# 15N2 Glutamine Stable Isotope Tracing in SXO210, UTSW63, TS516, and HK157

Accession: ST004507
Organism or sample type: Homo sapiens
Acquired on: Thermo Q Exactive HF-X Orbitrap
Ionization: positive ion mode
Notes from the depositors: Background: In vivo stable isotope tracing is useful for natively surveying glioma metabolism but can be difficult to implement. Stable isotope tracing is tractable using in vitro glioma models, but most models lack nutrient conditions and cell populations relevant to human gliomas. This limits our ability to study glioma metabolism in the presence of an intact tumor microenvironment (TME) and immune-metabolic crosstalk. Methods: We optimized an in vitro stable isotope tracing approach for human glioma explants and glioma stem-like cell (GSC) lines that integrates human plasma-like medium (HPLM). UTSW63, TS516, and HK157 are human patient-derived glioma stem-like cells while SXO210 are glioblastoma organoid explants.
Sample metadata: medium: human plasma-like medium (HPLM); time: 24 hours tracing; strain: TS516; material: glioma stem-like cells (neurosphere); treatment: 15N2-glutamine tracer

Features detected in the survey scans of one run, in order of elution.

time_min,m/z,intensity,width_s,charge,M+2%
2.09,119.060,1.6e5,7,-,-
2.09,812.540,1.3e5,19,1,-
2.09,96.044,9.7e4,7,-,-
2.09,796.523,8.4e4,10,-,-
2.09,741.526,7.1e4,7,-,-
2.09,828.512,6.9e4,16,-,-
2.09,256.299,6.6e4,8,-,-
2.09,250.093,4.3e4,9,-,-
2.09,213.240,4.0e4,29,-,-
2.09,92.057,3.9e4,8,-,-
2.09,663.451,3.8e4,30,-,-
2.09,285.093,3.7e4,7,-,-
2.11,298.095,2.5e5,23,-,-
2.11,97.039,1.4e5,16,-,-
2.11,838.555,5.4e4,13,-,-
2.11,304.331,3.8e4,13,-,-
2.11,792.562,3.7e4,13,-,-
2.11,368.063,3.7e4,101,-,-
2.11,77.625,2.8e4,16,-,-
2.13,438.376,3.8e4,10,-,-
2.13,288.038,3.2e4,6,-,-
2.15,299.093,1.1e5,13,-,-
2.15,115.050,5.9e4,13,-,-
2.15,188.092,4.8e4,9,-,-
2.15,809.584,4.3e4,15,-,-
2.15,216.979,4.0e4,20,-,-
2.17,318.278,6.3e4,20,-,-
2.17,217.154,3.9e4,10,-,-
2.17,701.555,3.0e4,12,-,-
2.17,632.567,3.0e4,9,-,-
2.17,244.263,2.4e4,9,-,-
2.19,224.855,9.4e4,12,-,-
2.19,76.039,4.9e4,30,-,-
2.19,137.058,3.8e4,15,-,-
2.23,194.997,7.3e4,112,-,-
2.23,261.180,4.3e4,14,-,-
2.23,135.101,3.2e4,30,-,-
2.23,145.097,2.7e4,20,-,-
2.25,170.128,2.7e5,81,-,-
2.25,419.268,8.6e4,6,-,-
2.25,339.344,5.4e4,16,-,-
2.25,283.281,4.4e4,16,-,-
2.25,675.541,4.4e4,12,-,-
2.25,114.055,3.7e4,12,-,-
2.25,151.096,3.5e4,30,-,-
2.25,692.556,3.3e4,36,-,-
2.25,149.059,2.7e4,9,-,-
2.25,88.021,2.6e4,21,-,-
2.27,304.397,7.1e4,21,-,-
2.27,104.992,6.4e4,20,-,-
2.27,257.999,5.1e4,7,-,-
2.27,448.115,3.9e4,20,-,-
2.27,100.039,3.7e4,8,-,-
2.27,227.211,3.7e4,17,-,-
2.27,354.284,3.7e4,26,-,-
2.27,139.122,3.4e4,12,-,-
2.27,139.111,2.5e4,12,-,-
2.29,139.987,7.0e4,98,-,-
2.29,690.504,5.1e4,27,-,-
2.29,315.344,3.4e4,35,-,-
2.29,782.602,2.9e4,9,-,-
2.29,127.086,2.5e4,9,-,-
2.31,304.203,5.9e4,10,-,-
2.31,75.043,3.7e4,16,-,-
2.31,740.519,3.3e4,22,-,-
2.31,209.153,3.2e4,15,-,-
2.31,98.096,2.3e4,6,-,-
2.32,236.017,4.0e4,20,-,-
2.34,383.216,3.6e4,18,-,-
2.36,705.585,4.4e4,27,-,-
2.36,126.970,4.2e4,22,-,-
2.36,212.164,3.9e4,16,-,-
2.36,790.620,3.8e4,19,-,-
2.36,742.571,3.4e4,13,-,-
2.36,165.990,3.4e4,13,-,-
2.36,301.292,3.0e4,13,-,-
2.36,184.169,2.9e4,13,-,-
2.36,213.941,2.6e4,19,-,-
2.36,304.316,2.5e4,22,-,-
2.36,207.158,2.4e4,37,-,-
2.36,246.242,2.1e4,16,-,-
2.36,444.235,2.1e4,15,-,-
2.38,269.098,2.0e5,82,-,-
2.38,74.097,1.1e5,33,-,-
2.38,214.983,9.2e4,35,-,-
2.38,127.050,4.9e4,28,-,-
2.38,674.509,3.1e4,46,-,-
2.38,114.894,3.1e4,13,-,-
2.38,208.934,3.1e4,12,-,-
2.38,285.093,3.1e4,61,-,-
2.38,184.144,3.1e4,13,-,-
2.38,97.064,2.9e4,120,-,-
2.38,137.045,2.7e4,29,-,-
2.38,98.071,2.1e4,35,-,-
2.40,727.543,3.4e4,28,-,-
2.40,178.986,2.8e4,104,-,-
2.40,736.572,2.8e4,28,-,-
2.40,349.182,2.4e4,14,-,-
2.42,146.081,3.6e4,26,-,-
2.42,246.962,2.7e4,15,-,-
